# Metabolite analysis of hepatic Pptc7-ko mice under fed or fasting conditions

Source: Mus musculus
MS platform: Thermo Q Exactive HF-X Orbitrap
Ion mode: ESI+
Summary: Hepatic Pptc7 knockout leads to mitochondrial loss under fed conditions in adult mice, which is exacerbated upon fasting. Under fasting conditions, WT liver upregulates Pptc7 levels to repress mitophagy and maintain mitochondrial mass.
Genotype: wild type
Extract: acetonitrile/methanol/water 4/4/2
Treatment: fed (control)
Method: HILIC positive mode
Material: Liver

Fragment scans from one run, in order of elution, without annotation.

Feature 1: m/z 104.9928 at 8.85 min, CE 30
60.0816; 72 / 61.0619; 52 / 61.0849; 100

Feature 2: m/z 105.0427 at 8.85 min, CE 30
50.9145; 42 / 50.9223; 50 / 51.9536; 41 / 52.9227; 49 / 60.0815; 100 / 61.0848; 90

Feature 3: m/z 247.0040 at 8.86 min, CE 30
82.9456; 2 / 104.9928; 100 / 124.0872; 14

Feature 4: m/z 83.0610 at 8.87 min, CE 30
51.9360; 1 / 56.0502; 5 / 83.0611; 100

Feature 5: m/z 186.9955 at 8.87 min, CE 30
104.9928; 100

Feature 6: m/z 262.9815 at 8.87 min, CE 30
104.9928; 100

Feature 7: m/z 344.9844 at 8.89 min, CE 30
104.9928; 100 / 180.9785; 4 / 262.9817; 18

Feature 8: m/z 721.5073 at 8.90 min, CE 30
59.0612; 100

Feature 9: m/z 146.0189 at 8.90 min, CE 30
102.9577; 83 / 123.9924; 100 / 137.1295; 79 / 143.8533; 94

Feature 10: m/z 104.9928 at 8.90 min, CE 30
52.9322; 42 / 61.0848; 100 / 80.0530; 46

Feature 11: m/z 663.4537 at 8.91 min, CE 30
57.0706; 2 / 383.1408; 9 / 439.2036; 44 / 495.2662; 100 / 551.3288; 13

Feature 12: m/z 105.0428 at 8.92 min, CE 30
59.3065; 60 / 60.0814; 77 / 61.0848; 100 / 77.4184; 60 / 93.5713; 74 / 95.3233; 63

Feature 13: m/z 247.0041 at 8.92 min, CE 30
104.9928; 100 / 124.0872; 13

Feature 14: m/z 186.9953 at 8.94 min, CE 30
104.9928; 100

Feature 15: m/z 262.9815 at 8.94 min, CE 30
104.9928; 100 / 161.0296; 2 / 180.9785; 2

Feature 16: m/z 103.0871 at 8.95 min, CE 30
59.0611; 5 / 62.0608; 61 / 85.0767; 8 / 86.0606; 7 / 103.0871; 100

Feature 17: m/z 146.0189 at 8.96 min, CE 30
55.6695; 84 / 59.1656; 99 / 61.2415; 98 / 69.1301; 85 / 72.3666; 100 / 76.5513; 88 / 77.1274; 83 / 86.3826; 98

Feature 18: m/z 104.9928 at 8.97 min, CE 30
60.0815; 100 / 61.0849; 93 / 95.1059; 51

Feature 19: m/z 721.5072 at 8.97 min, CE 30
59.0612; 100

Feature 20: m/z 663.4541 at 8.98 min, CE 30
57.0706; 3 / 383.1409; 9 / 439.2035; 46 / 495.2663; 100 / 551.3288; 13

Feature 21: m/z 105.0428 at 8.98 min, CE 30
60.0814; 82 / 61.0848; 100 / 76.0669; 52 / 103.0869; 46

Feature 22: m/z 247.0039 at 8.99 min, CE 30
104.9928; 100 / 124.0872; 13

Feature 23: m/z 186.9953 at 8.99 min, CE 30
104.9929; 100

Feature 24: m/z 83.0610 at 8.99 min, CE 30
56.0502; 4 / 83.0611; 100

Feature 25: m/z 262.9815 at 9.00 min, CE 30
104.9928; 100 / 161.0295; 2

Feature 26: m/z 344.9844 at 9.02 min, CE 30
104.9928; 100 / 180.9785; 3 / 262.9817; 18

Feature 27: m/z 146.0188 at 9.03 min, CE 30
58.0659; 100 / 84.0814; 79 / 94.9642; 72 / 112.9350; 78

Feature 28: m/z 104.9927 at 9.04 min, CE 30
61.0848; 100 / 73.9668; 37 / 76.9203; 42

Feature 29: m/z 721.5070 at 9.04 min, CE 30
59.0612; 100

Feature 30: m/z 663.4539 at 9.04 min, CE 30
57.0707; 3 / 383.1409; 10 / 439.2037; 45 / 495.2664; 100 / 551.3289; 12
